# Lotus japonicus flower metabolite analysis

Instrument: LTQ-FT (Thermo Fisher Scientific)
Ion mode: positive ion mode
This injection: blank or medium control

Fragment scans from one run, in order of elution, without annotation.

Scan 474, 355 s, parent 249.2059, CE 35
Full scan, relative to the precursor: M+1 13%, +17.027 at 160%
101.0396  0.05
114.9813  0.33
116.9074  0.16
132.9874  0.02
173.0359  1.00
174.1374  0.04
174.9722  0.06
230.9866  0.05

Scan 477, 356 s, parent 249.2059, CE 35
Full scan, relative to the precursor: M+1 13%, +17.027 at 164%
100.9881  0.06
115.0776  0.35
117.0755  0.12
173.0310  1.00
174.1833  0.04
175.1424  0.06
231.0831  0.04

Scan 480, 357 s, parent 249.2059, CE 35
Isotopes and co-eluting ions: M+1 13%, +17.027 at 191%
101.0157  0.05
114.9709  0.34
117.0703  0.12
172.9990  1.00
174.0259  0.06
175.0428  0.08
231.1281  0.06

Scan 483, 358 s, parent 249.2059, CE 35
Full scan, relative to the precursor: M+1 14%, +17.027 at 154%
100.9712  0.06
114.9775  0.37
117.0707  0.12
172.9962  1.00
174.0713  0.06
175.0592  0.07
230.9793  0.05

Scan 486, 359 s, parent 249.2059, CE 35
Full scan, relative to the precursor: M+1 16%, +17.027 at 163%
100.9117  0.07
114.9108  0.34
117.0140  0.11
172.9484  1.00
174.0084  0.04
175.0271  0.08
231.0313  0.04

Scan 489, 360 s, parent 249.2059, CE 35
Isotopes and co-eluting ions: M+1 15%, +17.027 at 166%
100.9899  0.05
114.9598  0.35
117.0859  0.11
173.0219  1.00
174.0237  0.06
175.0400  0.05
231.0626  0.04

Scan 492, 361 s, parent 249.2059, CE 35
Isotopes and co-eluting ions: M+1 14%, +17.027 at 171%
100.9421  0.07
114.9729  0.33
117.0205  0.12
172.9841  1.00
174.1266  0.05
175.1086  0.06
231.0513  0.08

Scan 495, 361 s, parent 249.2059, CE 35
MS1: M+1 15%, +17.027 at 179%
100.9683  0.06
114.9776  0.32
117.0655  0.12
133.0010  0.02
172.9492  1.00
173.9902  0.05
175.0824  0.06
231.0857  0.06

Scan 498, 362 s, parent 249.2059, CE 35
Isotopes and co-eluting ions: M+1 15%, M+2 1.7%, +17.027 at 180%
101.0359  0.07
114.9764  0.37
116.9880  0.13
172.9600  1.00
174.1060  0.04
174.9738  0.06
230.9429  0.05

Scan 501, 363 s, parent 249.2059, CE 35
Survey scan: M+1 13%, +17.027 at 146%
101.0254  0.06
115.0154  0.28
117.1100  0.12
173.0100  1.00
174.0246  0.04
175.0497  0.06
231.2089  0.06

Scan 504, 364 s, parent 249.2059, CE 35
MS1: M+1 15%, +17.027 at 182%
100.9466  0.06
114.9653  0.29
117.0466  0.13
172.9272  1.00
174.1299  0.06
175.1124  0.07
230.9968  0.05

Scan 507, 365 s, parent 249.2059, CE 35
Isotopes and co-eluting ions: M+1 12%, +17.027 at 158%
101.0478  0.06
114.9872  0.33
117.0476  0.11
173.0529  1.00
174.0832  0.04
175.0822  0.07
231.0733  0.07
